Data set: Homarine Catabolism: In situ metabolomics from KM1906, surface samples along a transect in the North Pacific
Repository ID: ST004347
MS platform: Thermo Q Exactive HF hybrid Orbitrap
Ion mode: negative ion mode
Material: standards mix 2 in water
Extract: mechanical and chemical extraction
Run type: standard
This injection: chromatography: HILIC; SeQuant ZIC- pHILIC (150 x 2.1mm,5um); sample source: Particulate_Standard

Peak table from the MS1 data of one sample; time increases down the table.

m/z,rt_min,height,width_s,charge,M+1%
173.977,12.84,5.9e4,21,-,-
124.051,12.84,5.5e4,12,-,-
293.176,12.84,5.4e4,11,-,-
136.979,12.84,4.8e4,15,-,-
87.008,12.86,7.0e4,25,-,-
206.163,12.86,6.4e4,18,-,-
283.630,12.86,4.9e4,17,-,-
185.154,12.86,4.5e4,7,-,-
107.043,12.89,9.0e4,9,-,-
107.024,12.89,8.9e4,5,-,-
110.035,12.89,6.9e4,14,-,-
99.044,12.89,5.8e4,17,-,-
339.904,12.89,5.2e4,11,-,-
128.034,12.89,4.9e4,5,-,-
114.934,12.89,3.8e4,11,-,-
107.049,12.90,5.6e4,14,-,-
180.958,12.92,6.4e4,40,-,-
61.017,12.93,3.0e5,5,-,-
227.058,12.93,7.1e4,50,-,-
134.046,12.93,6.1e4,7,-,-
220.970,12.95,9.4e4,21,-,-
208.950,12.95,6.8e4,24,-,-
123.937,12.95,4.0e4,15,-,-
207.953,12.97,7.0e4,27,-,-
103.003,12.98,1.7e5,49,-,-
327.058,12.98,6.4e4,11,-,-
193.973,12.98,4.8e4,7,-,-
473.283,13.00,6.1e4,6,-,-
146.024,13.00,5.7e4,10,-,-
190.919,13.00,5.2e4,5,-,-
61.027,13.01,4.8e4,7,-,-
235.122,13.04,6.2e4,9,-,-
78.973,13.04,4.3e4,7,-,-
151.039,13.07,8.1e4,26,-,-
230.897,13.09,1.0e5,21,-,-
187.097,13.09,5.3e4,5,-,-
145.051,13.10,3.5e5,5,-,-
120.056,13.10,2.6e5,5,-,-
211.911,13.10,2.3e5,10,-,-
131.035,13.10,2.2e5,7,-,-
105.045,13.10,2.1e5,6,-,-
130.040,13.10,2.0e5,7,-,-
157.051,13.10,2.0e5,7,-,-
121.051,13.10,1.9e5,5,-,-
118.040,13.10,1.7e5,5,-,-
133.013,13.10,1.4e5,35,-,-
171.067,13.10,1.4e5,10,-,-
95.028,13.10,6.0e4,6,-,-
136.051,13.12,2.3e5,6,-,-
148.051,13.12,2.1e5,11,-,-
163.062,13.12,1.9e5,19,-,-
159.067,13.12,1.9e5,7,-,-
82.029,13.12,1.8e5,4,-,-
82.040,13.12,1.4e5,11,-,-
134.035,13.12,1.4e5,8,-,-
133.051,13.12,1.4e5,7,-,-
95.024,13.12,1.4e5,15,-,-
150.066,13.12,1.3e5,20,-,-
98.024,13.12,1.3e5,16,-,-
107.024,13.12,1.2e5,5,-,-
162.067,13.12,1.2e5,5,-,-
212.240,13.12,1.1e5,5,-,-
90.009,13.12,1.1e5,5,-,-
189.078,13.12,9.4e4,12,-,-
147.067,13.12,9.2e4,7,-,-
447.992,13.13,9.4e4,32,-,-
93.017,13.13,5.1e4,10,-,-
466.002,13.15,1.1e5,15,-,-
232.895,13.15,9.6e4,24,-,-
227.029,13.16,9.2e4,22,-,-
215.082,13.16,6.4e4,24,-,-
102.988,13.18,7.2e4,13,-,-
94.029,13.18,4.2e4,11,-,-
114.925,13.19,1.9e5,9,-,-
80.916,13.19,9.4e4,34,-,-
200.986,13.21,2.9e5,79,-,-
87.044,13.21,2.5e5,71,-,-
212.016,13.21,1.1e5,12,-,-
272.925,13.21,5.8e4,11,-,-
151.973,13.22,2.1e5,21,-,-
193.973,13.22,6.0e4,8,-,-
80.011,13.24,7.5e4,40,-,-
207.953,13.24,6.2e4,15,-,-
131.035,13.25,1.7e5,13,-,-
426.023,13.25,1.1e5,38,-,-
190.948,13.25,7.7e4,16,-,-
151.970,13.25,5.2e4,9,-,-
92.024,13.27,2.7e5,4,-,-
65.013,13.27,2.6e5,5,-,-
68.013,13.27,2.2e5,5,-,-
152.966,13.27,2.0e5,25,-,-
66.009,13.27,1.5e5,11,-,-
122.035,13.27,1.4e5,5,-,-
123.055,13.27,1.2e5,6,-,-
82.040,13.27,1.1e5,5,-,-
159.067,13.27,1.1e5,5,-,-
81.045,13.27,1.1e5,4,-,-
212.019,13.27,1.0e5,10,-,-
190.940,13.28,2.4e5,20,-,-
282.522,13.28,1.2e5,14,-,-
